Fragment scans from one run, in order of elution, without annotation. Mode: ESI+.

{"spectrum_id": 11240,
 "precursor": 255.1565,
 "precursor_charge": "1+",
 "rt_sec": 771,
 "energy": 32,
 "MZ": [84.9598,139.0741,164.9886,190.9697,195.0000,196.9194,208.9784,213.0105,222.9944,226.9804,227.0280,240.9395,241.0061,255.1600],
 "rel_int": [100,19,23,14,28,17,39,54,52,23,14,21,37,97]}

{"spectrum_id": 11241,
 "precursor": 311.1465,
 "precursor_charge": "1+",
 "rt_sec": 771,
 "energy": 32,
 "MZ": [267.1580,311.1464],
 "rel_int": [2,100]}

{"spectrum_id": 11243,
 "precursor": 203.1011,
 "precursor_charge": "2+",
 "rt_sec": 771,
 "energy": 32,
 "MZ": [84.9597,108.9412,110.9565,129.1382,133.0649,138.9520,156.9628,170.9518,171.0639,178.0828,185.0967,187.0884,189.0162,196.0938],
 "rel_int": [69,31,61,25,34,36,68,21,24,23,89,100,40,92]}

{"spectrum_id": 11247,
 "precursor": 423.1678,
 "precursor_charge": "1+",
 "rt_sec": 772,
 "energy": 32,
 "MZ": [158.9933,184.0013,185.0119,203.0212,219.0282,221.0493,249.0827,291.0517,319.1216,337.1303,363.1430,373.1383,391.1416,409.1598],
 "rel_int": [11,11,22,12,9,11,9,28,37,61,10,24,100,33]}

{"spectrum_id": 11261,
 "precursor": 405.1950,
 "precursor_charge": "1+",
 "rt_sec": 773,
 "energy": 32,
 "MZ": [56.9651,247.0641,265.0754,273.0793,277.2162,291.0903,355.1588,373.1702,391.1797,405.1949],
 "rel_int": [4,5,8,18,4,26,15,100,78,9]}

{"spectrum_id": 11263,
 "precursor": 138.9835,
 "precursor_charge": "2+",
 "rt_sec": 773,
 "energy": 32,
 "MZ": [60.3791,70.2614,80.6663,202.9662,254.6587],
 "rel_int": [70,80,74,93,100]}

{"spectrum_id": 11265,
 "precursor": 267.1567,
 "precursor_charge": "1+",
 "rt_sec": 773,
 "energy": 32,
 "MZ": [74.9308,80.9478,80.9727,84.9587,106.9636,147.1130,206.9240,222.8838,235.1653,238.9671,252.8928,267.1545],
 "rel_int": [2,2,2,2,2,2,3,2,7,2,2,100]}

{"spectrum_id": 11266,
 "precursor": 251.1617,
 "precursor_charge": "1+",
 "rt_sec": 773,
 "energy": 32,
 "MZ": [80.9475,84.9599,98.9844,99.0801,143.0003,161.0110,173.0105,174.9904,188.9689,206.9810,218.9802,219.0185,236.9914,251.1655],
 "rel_int": [10,12,82,8,10,18,37,9,14,25,12,9,13,100]}

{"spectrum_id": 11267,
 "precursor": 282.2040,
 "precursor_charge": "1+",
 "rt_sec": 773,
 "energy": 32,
 "MZ": [84.9591,212.1165,226.1268,250.1780,253.8802,282.2012],
 "rel_int": [6,8,5,100,6,100]}

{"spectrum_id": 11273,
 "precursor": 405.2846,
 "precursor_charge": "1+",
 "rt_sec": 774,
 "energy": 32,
 "MZ": [56.9650,183.0308,247.0613,265.0735,291.0908,355.1579,373.1694,391.1794],
 "rel_int": [4,4,16,20,5,26,100,43]}

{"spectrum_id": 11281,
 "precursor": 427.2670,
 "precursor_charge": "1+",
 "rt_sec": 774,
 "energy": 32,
 "MZ": [189.0049,319.1195,323.1151,371.1306,373.1301,377.1279,389.1419,391.1427,395.1456,427.2684],
 "rel_int": [1,2,1,4,4,2,2,2,2,100]}

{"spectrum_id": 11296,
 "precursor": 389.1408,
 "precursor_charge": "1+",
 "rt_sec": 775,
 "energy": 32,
 "MZ": [72.9371,84.0807,130.0865,178.9794,213.0370,243.0477,249.0934,263.0316,281.0482,339.1813,357.1928,371.1284,373.1699,375.1902],
 "rel_int": [6,5,4,4,13,4,5,11,6,8,100,49,6,31]}

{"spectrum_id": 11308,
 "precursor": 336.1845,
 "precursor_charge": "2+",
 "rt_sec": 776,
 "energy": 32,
 "MZ": [67.0546,109.1015,133.0654,215.1433,265.0722,281.1907,282.1975,299.2024,300.2039,318.2149,355.1582,356.1598,373.1688,374.1734],
 "rel_int": [8,21,7,15,6,9,6,22,15,11,61,8,100,14]}

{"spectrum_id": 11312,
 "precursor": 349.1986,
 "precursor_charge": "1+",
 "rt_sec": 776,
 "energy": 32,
 "MZ": [71.0490,141.1279,215.1440,272.9821,281.1906,299.2005,349.1981],
 "rel_int": [1,1,2,1,1,2,100]}

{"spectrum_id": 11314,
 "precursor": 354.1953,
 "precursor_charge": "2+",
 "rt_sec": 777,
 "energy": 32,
 "MZ": [67.4868,92.9621,139.3920,299.2033,317.2138,329.8222,373.1671,374.1744],
 "rel_int": [17,18,22,23,24,20,100,23]}

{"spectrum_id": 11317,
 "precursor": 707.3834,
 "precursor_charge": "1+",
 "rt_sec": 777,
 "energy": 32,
 "MZ": [133.1663,247.0630,265.0769,355.1586,373.1689,391.1785,511.4075,583.3669,689.3571,707.3809],
 "rel_int": [9,21,23,34,100,29,10,10,10,50]}

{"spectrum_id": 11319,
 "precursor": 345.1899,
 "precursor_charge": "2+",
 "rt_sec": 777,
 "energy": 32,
 "MZ": [85.0645,202.8737,260.9373,278.9414,290.9635,296.9538,308.9719,309.2108,314.9637,316.9623,327.2268,355.1595,373.1679,619.4764],
 "rel_int": [21,32,21,57,23,83,22,25,53,24,100,27,45,21]}

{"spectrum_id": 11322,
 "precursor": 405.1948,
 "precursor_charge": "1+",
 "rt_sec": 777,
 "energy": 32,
 "MZ": [71.0856,247.0616,253.1225,265.0731,285.1483,291.0910,351.1976,355.1587,369.2053,373.1692,387.1989,391.1789,403.2058,405.1968],
 "rel_int": [5,18,7,20,5,4,7,27,7,100,9,40,5,11]}

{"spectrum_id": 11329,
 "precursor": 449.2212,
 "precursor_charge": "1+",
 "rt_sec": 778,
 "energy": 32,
 "MZ": [191.0392,209.0490,237.0451,248.0733,291.0914,329.1801,347.1883,381.1721,399.1841,417.1952,435.2050],
 "rel_int": [4,8,5,5,8,11,7,7,40,100,21]}

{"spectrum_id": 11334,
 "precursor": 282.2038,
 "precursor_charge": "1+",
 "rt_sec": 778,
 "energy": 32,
 "MZ": [84.9591,250.1779,282.2044],
 "rel_int": [4,100,93]}

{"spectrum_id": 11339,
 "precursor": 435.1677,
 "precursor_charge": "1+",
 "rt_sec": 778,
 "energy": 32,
 "MZ": [80.9479,189.0056,211.0250,265.0753,321.1202,335.1208,335.9614,417.1749,435.1716],
 "rel_int": [59,74,51,40,100,66,48,56,90]}

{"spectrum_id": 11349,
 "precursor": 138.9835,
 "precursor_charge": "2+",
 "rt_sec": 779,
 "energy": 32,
 "MZ": [74.4795,143.7068,245.7866],
 "rel_int": [95,100,89]}

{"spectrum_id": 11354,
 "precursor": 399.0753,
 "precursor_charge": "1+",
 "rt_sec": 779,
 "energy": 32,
 "MZ": [105.0338,149.0602,160.9919,179.0016,197.0137,249.0415,267.0533,327.1140,361.1763,371.0748,379.1862,381.1839,397.1969,399.0752],
 "rel_int": [11,33,12,24,26,6,16,9,7,19,39,21,100,52]}

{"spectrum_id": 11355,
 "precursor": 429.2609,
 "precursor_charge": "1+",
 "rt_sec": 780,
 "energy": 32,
 "MZ": [60.0471,125.0976,133.0667,193.8365,397.1425,401.1732,429.2633],
 "rel_int": [2,3,3,2,6,3,100]}

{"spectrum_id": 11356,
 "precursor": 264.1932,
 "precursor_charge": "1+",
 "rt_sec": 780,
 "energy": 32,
 "MZ": [61.0886,63.9353,72.9365,84.9599,96.9373,146.9748,194.1043,220.9917,264.1901],
 "rel_int": [6,6,10,12,9,9,18,8,100]}

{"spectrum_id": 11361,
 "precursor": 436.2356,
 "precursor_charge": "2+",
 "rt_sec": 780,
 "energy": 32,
 "MZ": [142.1489,174.4380,274.8075,373.1653,379.1870,384.1445,391.1816,422.1666,436.2317,547.9200,645.1265,652.3472,672.7394],
 "rel_int": [13,12,14,17,24,14,22,39,100,12,14,14,15]}

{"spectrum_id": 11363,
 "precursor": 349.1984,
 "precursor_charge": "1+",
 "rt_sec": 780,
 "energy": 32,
 "MZ": [139.0160,216.8735,272.9813,281.1897,299.1998,317.2115],
 "rel_int": [30,26,100,30,70,62]}

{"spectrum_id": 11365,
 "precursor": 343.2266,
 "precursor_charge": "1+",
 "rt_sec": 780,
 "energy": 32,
 "MZ": [131.4899,325.2203],
 "rel_int": [56,100]}

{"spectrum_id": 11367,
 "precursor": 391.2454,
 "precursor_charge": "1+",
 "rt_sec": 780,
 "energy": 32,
 "MZ": [149.0236,197.0117,221.0501,223.0266,225.0420,237.0429,277.0739,301.1092,319.1200,337.1308,355.1604,373.1606,377.2020,391.2493],
 "rel_int": [5,2,3,3,3,3,3,5,15,19,3,12,5,100]}

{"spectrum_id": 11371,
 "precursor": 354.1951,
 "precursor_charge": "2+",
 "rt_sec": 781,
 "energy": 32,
 "MZ": [71.0860,167.0860,183.1185,185.0963,201.1292,281.1891,299.2003,317.2105,318.2194,373.1684,374.1706,391.1782,392.1804,405.1974],
 "rel_int": [5,8,6,15,7,10,33,54,7,100,15,79,10,8]}

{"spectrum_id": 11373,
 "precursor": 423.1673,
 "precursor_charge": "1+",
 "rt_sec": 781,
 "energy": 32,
 "MZ": [207.0336,219.0327,221.0483,223.0261,225.0418,237.0423,277.0756,301.1105,319.1200,337.1303,373.1466,391.1411,405.1847,409.1472],
 "rel_int": [5,5,6,5,5,5,7,11,40,58,16,100,6,13]}

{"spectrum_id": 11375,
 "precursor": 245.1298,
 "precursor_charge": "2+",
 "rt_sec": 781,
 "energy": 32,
 "MZ": [84.9595,99.0800,173.0488,183.9115,187.0876,196.0928,201.0248,213.9605,217.9557,218.8689,220.8856,223.1354,231.0374,373.1703],
 "rel_int": [36,79,40,100,76,94,54,41,55,40,41,44,69,58]}

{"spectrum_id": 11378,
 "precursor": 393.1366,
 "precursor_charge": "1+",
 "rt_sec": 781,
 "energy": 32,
 "MZ": [85.0286,149.0239,221.0294,223.0446,225.0242,227.0377,239.0405,251.0745,303.1040,321.1155,339.1267,375.1351,379.1841,393.1389],
 "rel_int": [52,9,11,16,17,14,15,11,31,82,100,12,11,54]}

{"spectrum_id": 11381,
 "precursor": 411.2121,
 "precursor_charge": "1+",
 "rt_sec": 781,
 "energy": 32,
 "MZ": [265.0833,283.0944,361.1788,379.1865,397.1974,411.2144],
 "rel_int": [8,7,8,48,100,29]}

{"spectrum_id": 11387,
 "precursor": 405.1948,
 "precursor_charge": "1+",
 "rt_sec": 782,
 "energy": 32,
 "MZ": [177.0234,247.1048,265.1148,355.1576,373.1685,391.1788],
 "rel_int": [5,5,6,23,100,87]}

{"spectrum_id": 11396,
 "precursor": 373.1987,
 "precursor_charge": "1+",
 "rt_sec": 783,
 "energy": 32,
 "MZ": [80.9474,229.0685,247.0980,355.1632,355.2569],
 "rel_int": [37,33,34,100,96]}

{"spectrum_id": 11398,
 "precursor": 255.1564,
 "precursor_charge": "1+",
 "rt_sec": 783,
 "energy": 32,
 "MZ": [80.9477,84.9598,139.0732,164.9888,182.9993,190.9680,194.9988,196.9577,208.9799,213.0108,222.9941,226.9840,240.9395,241.0044],
 "rel_int": [11,100,16,18,11,10,24,10,34,43,45,27,14,43]}

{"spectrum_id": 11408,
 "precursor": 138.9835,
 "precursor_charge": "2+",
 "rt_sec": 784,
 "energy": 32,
 "MZ": [81.7081,266.6442],
 "rel_int": [90,100]}

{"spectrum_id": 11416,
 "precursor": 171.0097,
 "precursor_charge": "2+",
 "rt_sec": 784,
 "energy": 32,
 "MZ": [72.0445,74.9309,78.9309,89.0710,95.9333,96.9412,106.9573,108.9412,110.9569,114.9711,124.9699,128.9862,156.9640,157.0179],
 "rel_int": [10,18,9,21,19,7,11,58,72,7,8,8,14,100]}

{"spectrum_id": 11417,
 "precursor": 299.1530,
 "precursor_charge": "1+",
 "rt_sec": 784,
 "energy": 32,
 "MZ": [129.0697,159.0807,169.1006,183.1174,197.0955,203.1442,211.1103,215.1445,253.1976,255.1248,263.1772,267.1266,281.1900,285.1375],
 "rel_int": [5,7,8,5,5,5,5,14,5,6,5,33,21,100]}

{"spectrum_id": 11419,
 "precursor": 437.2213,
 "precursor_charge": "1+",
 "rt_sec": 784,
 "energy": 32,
 "MZ": [303.1161,355.1606,373.1677,387.1844,405.1953,423.2046],
 "rel_int": [12,23,27,24,100,22]}

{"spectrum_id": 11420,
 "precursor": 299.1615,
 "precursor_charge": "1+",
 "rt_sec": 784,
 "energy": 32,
 "MZ": [159.0810,169.1008,215.1443,255.1235,267.1268,281.1912,285.1376],
 "rel_int": [6,7,10,5,33,15,100]}

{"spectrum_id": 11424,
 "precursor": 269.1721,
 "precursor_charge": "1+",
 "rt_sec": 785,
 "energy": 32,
 "MZ": [80.9483,84.9598,173.0482,175.0430,183.9147,193.0541,204.8875,210.9359,222.8986,228.9481,237.0759,237.1478,251.1587,269.1706],
 "rel_int": [14,36,31,26,15,15,13,50,29,16,16,65,16,100]}

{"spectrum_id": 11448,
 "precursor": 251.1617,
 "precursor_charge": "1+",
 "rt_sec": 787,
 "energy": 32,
 "MZ": [98.9843,149.0236,161.0087,173.0116,177.0549,188.9676,206.9775,236.9883,251.1579],
 "rel_int": [24,91,7,11,17,4,5,5,100]}

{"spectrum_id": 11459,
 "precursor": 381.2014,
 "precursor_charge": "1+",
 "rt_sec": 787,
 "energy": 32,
 "MZ": [312.1342,341.2086,363.1896,381.2026],
 "rel_int": [1,3,8,100]}

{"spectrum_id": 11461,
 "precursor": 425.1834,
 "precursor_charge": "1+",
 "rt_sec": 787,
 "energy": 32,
 "MZ": [170.9944,174.9922,185.0113,189.0059,203.0235,249.0433,263.0591,267.0533,289.1091,305.1044,347.1526,375.1443,393.1573,411.1689],
 "rel_int": [15,21,29,30,20,10,12,12,11,10,21,100,73,43]}

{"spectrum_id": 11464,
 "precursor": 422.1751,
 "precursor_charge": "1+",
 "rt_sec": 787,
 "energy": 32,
 "MZ": [55.9348,72.9372,222.0353,264.0471,282.0614,319.0615,337.0744,372.1438,376.1823,390.1569,394.2031,404.1640,408.1741,422.1753],
 "rel_int": [14,12,13,12,21,16,19,30,33,100,12,28,40,49]}

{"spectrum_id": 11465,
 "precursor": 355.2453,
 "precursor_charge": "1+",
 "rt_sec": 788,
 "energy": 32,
 "MZ": [81.0692,100.9971,132.9958,135.1164,159.1176,239.1603,265.0555,285.0698,285.1423,323.1547,332.7780,349.0505],
 "rel_int": [42,44,100,49,42,65,93,68,56,44,54,47]}

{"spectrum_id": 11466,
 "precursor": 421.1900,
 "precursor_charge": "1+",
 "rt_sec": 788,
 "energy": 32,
 "MZ": [112.9903,142.8168,249.0789,267.0897,357.1741,371.1339,375.1833,389.1673,393.1970,407.1869],
 "rel_int": [5,5,5,15,22,7,100,16,40,11]}

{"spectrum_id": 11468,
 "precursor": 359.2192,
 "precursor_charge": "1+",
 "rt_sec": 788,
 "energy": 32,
 "MZ": [341.2073,359.2191],
 "rel_int": [2,100]}

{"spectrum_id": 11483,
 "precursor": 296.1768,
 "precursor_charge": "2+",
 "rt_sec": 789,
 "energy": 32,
 "MZ": [60.0811,81.0700,85.0285,88.0399,95.0859,144.1027,195.8778,213.8884,225.8877,235.6694,251.8654,268.8236,281.9176,299.0600],
 "rel_int": [22,18,100,15,15,19,17,20,19,28,16,17,30,57]}

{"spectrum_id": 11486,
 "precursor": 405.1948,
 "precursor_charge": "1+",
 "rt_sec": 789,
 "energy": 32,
 "MZ": [69.0448,183.0314,247.0638,265.0706,279.0903,355.1563,373.1653,391.1613],
 "rel_int": [12,5,8,14,6,35,100,48]}

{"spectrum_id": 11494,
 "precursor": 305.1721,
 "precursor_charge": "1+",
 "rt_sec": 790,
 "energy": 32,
 "MZ": [51.9401,67.9349,201.8662,202.8743,203.8789,218.8679,219.8754,220.8835,221.8852,234.8996,242.9048,276.8548,290.9648,305.1684],
 "rel_int": [2,4,4,12,3,18,5,21,2,3,3,2,6,100]}

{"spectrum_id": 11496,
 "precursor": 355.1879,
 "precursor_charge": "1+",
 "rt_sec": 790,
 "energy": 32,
 "MZ": [80.8886,84.9596,174.2218,355.1859],
 "rel_int": [1,1,1,100]}

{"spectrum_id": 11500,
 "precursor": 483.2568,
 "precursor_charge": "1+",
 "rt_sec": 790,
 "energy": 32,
 "MZ": [117.0916,148.8218,407.2161,412.0750,425.2263,483.2571],
 "rel_int": [2,2,4,2,5,100]}

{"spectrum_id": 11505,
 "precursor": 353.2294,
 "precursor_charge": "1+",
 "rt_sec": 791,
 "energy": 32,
 "MZ": [88.0675,101.0435,108.8925,274.9758,335.1933,353.2340],
 "rel_int": [3,3,3,4,4,100]}

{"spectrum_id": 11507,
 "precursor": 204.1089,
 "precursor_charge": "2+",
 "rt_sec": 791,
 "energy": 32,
 "MZ": [84.9596,115.0750,125.9612,126.0549,128.0034,143.9718,157.9520,158.1180,161.9821,172.9865,175.9625,189.9738,190.9967,216.5787],
 "rel_int": [46,34,50,68,25,76,35,25,35,29,74,100,63,25]}

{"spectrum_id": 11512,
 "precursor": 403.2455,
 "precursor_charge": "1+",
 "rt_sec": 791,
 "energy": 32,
 "MZ": [385.2354,403.2454],
 "rel_int": [3,100]}

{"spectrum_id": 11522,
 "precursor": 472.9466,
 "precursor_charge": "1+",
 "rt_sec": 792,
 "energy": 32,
 "MZ": [400.9870,472.9470],
 "rel_int": [6,100]}

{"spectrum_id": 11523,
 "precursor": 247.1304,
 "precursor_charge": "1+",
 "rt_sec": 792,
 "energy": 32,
 "MZ": [84.9598,158.9285,171.0063,184.9131,189.0183,201.0143,203.0309,214.9187,215.0314,215.0920,218.9570,219.0267,232.9272,233.0420],
 "rel_int": [30,21,43,20,46,42,35,12,36,12,16,99,33,100]}

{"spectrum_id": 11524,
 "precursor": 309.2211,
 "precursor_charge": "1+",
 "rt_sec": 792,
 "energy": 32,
 "MZ": [72.9367,80.9478,190.8731,191.8808,206.8673,208.8833,218.8671,224.8752,236.8782,239.1442,262.8889,277.1790,291.2059,294.9589],
 "rel_int": [36,21,47,17,27,100,24,17,25,19,54,34,17,24]}

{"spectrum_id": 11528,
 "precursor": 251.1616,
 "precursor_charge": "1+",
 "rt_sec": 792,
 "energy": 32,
 "MZ": [80.9485,98.9843,99.0803,143.0007,149.0234,161.0115,173.0125,173.0440,177.0542,188.9701,191.0196,206.9803,219.0186,236.9915],
 "rel_int": [17,100,13,11,77,28,53,10,16,23,11,29,15,25]}

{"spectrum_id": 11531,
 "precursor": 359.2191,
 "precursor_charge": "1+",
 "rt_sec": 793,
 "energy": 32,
 "MZ": [309.1704,327.1764,336.7717,341.2018,345.1951,359.2173],
 "rel_int": [3,10,1,6,12,100]}

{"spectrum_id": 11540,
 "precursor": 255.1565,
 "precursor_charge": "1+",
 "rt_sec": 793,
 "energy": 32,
 "MZ": [80.9479,84.9598,164.9891,183.0003,190.9702,194.9996,196.9571,208.9784,213.0093,222.9943,226.9823,240.9372,241.0054,255.1578],
 "rel_int": [14,100,27,15,15,27,13,40,47,65,23,15,38,48]}

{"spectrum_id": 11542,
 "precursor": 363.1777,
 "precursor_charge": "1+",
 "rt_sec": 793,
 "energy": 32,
 "MZ": [67.0535,81.0692,95.0850,105.0678,119.0842,121.1004,131.0841,133.1001,303.1490,309.2183,327.2274,331.1491,345.2375,363.1738],
 "rel_int": [4,5,4,4,8,4,6,4,4,5,9,9,8,100]}

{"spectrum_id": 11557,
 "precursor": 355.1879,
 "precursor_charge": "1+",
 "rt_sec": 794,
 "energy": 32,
 "MZ": [74.0349,95.0852,105.0694,121.1023,147.1168,159.1158,285.1475,337.2460,341.2296,355.1834],
 "rel_int": [1,1,1,1,1,3,1,1,1,100]}

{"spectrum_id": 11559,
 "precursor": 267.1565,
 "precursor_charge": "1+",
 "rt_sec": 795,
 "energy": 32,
 "MZ": [57.0703,81.0702,84.9603,95.0856,106.9643,107.0491,123.1162,141.1279,204.9823,220.9580,222.8864,235.1707,253.1411,267.1537],
 "rel_int": [6,4,6,4,6,4,4,9,4,5,4,4,9,100]}

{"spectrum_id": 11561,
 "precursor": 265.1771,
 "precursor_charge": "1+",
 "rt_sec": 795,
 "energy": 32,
 "MZ": [80.9476,84.9600,114.9495,146.9755,202.9860,206.8684,208.8838,220.9506,220.9917,227.9541,232.9991,234.9609,237.9086,251.0087],
 "rel_int": [35,63,30,52,55,38,36,30,100,62,43,33,30,43]}

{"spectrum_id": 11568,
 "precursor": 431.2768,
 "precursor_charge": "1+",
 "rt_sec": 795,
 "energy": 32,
 "MZ": [72.9218,80.9481,100.2043,131.3897,202.5384,285.5268],
 "rel_int": [73,100,68,62,63,70]}

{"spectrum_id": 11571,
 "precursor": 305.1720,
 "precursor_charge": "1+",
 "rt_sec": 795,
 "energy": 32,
 "MZ": [51.9400,67.9344,201.8651,202.8734,203.8804,215.0930,218.8687,219.8742,220.8834,233.1054,234.8984,242.9030,273.1387,290.9655],
 "rel_int": [16,18,28,66,24,16,98,27,100,21,17,15,20,30]}

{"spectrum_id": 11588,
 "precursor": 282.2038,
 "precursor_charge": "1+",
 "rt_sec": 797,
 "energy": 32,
 "MZ": [84.9600,161.9930,180.0043,218.0568,250.1785],
 "rel_int": [7,5,5,9,100]}

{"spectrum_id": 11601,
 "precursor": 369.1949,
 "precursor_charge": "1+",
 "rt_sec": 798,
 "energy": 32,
 "MZ": [199.0628,221.0822,223.0644,229.0755,237.0796,239.0954,241.0728,255.0902,257.1066,259.0854,333.1759,351.1838,355.2075,369.1949],
 "rel_int": [1,2,2,2,2,5,4,1,4,3,3,3,1,100]}

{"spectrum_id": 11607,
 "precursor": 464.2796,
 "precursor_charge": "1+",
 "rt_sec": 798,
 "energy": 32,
 "MZ": [80.9474,200.1423,246.1498,281.1406,337.2005,338.2097,418.2677,464.2808],
 "rel_int": [6,18,9,6,5,4,4,100]}

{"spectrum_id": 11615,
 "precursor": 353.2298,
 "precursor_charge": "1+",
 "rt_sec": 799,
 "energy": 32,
 "MZ": [353.2297,353.4338],
 "rel_int": [100,1]}

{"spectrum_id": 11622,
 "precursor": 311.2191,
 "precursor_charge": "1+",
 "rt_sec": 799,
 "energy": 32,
 "MZ": [80.9476,84.9598,146.9747,208.8824,218.8643,220.8886,225.0424,278.2098,279.2128,284.8778,293.2220,296.9166,297.1388,311.2206],
 "rel_int": [1,1,1,1,1,1,1,1,13,1,1,1,1,100]}

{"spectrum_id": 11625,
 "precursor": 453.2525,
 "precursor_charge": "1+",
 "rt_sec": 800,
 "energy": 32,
 "MZ": [80.9483,359.1883,377.1992,403.2139,411.8778,421.2278,439.2412,453.2483],
 "rel_int": [9,100,29,24,11,98,50,13]}

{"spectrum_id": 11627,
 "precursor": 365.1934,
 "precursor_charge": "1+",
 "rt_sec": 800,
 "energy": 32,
 "MZ": [80.9486,85.0647,143.0829,202.8725,218.8692,219.8731,220.8834,297.1841,315.1957,318.9193,329.2455,336.9344,337.9322,365.1893],
 "rel_int": [8,23,6,9,29,7,15,7,16,10,18,49,8,100]}

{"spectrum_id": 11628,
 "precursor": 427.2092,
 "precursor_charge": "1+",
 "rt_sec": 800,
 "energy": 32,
 "MZ": [80.9479,241.1127,300.1321,369.1907,391.1774,409.2013],
 "rel_int": [44,35,70,58,93,100]}

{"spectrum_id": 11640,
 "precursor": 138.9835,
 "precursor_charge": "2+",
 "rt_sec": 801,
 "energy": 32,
 "MZ": [76.8579,84.8602],
 "rel_int": [91,100]}

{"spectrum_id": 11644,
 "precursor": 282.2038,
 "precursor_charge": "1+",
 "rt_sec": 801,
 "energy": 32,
 "MZ": [84.9600,250.1777,253.8801],
 "rel_int": [7,100,7]}

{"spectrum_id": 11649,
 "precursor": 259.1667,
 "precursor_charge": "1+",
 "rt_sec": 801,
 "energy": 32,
 "MZ": [84.9597,168.9245,185.9284,186.9354,203.9379,212.9453,213.9607,215.0407,218.8678,230.9591,231.9696,244.9266,245.0491,259.1651],
 "rel_int": [64,30,34,16,29,100,39,36,30,39,23,15,55,86]}

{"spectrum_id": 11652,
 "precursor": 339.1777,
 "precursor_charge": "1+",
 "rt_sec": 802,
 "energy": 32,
 "MZ": [58.0431,202.8737,211.0964,218.8694,220.8822,304.9439,310.9312,311.0493,322.9520,328.9486,339.1799],
 "rel_int": [11,43,16,29,42,36,55,15,39,22,100]}

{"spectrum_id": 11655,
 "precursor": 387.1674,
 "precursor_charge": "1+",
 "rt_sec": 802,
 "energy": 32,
 "MZ": [285.1464,355.1882],
 "rel_int": [20,100]}

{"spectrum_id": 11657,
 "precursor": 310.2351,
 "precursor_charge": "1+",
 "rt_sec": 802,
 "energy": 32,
 "MZ": [72.9370,73.9288,80.9479,84.9599,96.9380,176.9840,208.8836,209.8846,253.8692,263.8891,276.8509,278.2097,296.9109,310.2332],
 "rel_int": [9,5,10,6,7,5,12,7,6,6,5,100,7,69]}

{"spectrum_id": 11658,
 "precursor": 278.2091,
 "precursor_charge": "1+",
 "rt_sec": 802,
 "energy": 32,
 "MZ": [59.9770,72.9369,80.9485,84.9602,90.9485,110.1092,147.9840,205.9889,208.8849,209.8860,235.0115,251.0828,278.2112],
 "rel_int": [4,9,5,14,5,4,5,9,10,11,8,5,100]}

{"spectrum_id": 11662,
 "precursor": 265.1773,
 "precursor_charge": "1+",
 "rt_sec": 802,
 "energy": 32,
 "MZ": [84.9601,146.9748,176.9047,202.9860,206.8674,208.8851,220.9509,220.9977,227.9529,232.9982,236.9590,237.9116,251.0097,265.1803],
 "rel_int": [7,5,3,7,3,5,4,10,6,4,4,4,6,100]}

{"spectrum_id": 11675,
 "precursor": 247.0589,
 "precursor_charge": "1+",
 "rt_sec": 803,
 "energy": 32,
 "MZ": [84.9599,158.9282,171.0072,183.9119,184.9129,189.0158,201.0142,203.0313,204.9365,215.0316,218.9563,219.0273,232.9300,233.0435],
 "rel_int": [27,18,33,9,16,47,37,32,11,23,10,93,28,100]}

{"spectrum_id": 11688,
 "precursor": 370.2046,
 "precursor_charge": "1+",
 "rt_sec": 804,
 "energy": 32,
 "MZ": [79.0542,81.0700,91.0545,105.0700,119.0858,122.0271,123.1171,132.0118,133.1012,147.1167,189.1640,310.1835,324.1994,370.2023],
 "rel_int": [19,23,34,52,61,100,29,29,44,29,92,28,23,58]}

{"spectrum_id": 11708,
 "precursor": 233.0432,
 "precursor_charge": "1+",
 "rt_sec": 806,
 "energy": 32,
 "MZ": [56.9652,84.9597,99.0802,100.9911,155.0381,173.0485,183.0336,187.0006,189.0154,191.0591,201.0450,205.0108,219.0283,219.0621],
 "rel_int": [5,20,10,9,29,83,7,7,11,17,100,16,29,6]}

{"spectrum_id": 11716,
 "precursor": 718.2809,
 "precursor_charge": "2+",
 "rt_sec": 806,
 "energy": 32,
 "MZ": [109.0290,127.0396,142.0263,144.0661,162.0756,243.0279,268.0597,286.0685,447.1394,487.6126,509.1370,528.0905,571.1309,732.1902],
 "rel_int": [21,23,26,32,77,29,41,100,31,38,39,26,34,21]}

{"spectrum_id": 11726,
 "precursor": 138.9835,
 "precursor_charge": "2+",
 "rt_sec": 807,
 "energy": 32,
 "MZ": [51.1900,94.5216,101.7667,117.4401],
 "rel_int": [94,93,96,100]}

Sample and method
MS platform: Thermo Q Exactive HF-X Orbitrap
Run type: pooled QC
Sample: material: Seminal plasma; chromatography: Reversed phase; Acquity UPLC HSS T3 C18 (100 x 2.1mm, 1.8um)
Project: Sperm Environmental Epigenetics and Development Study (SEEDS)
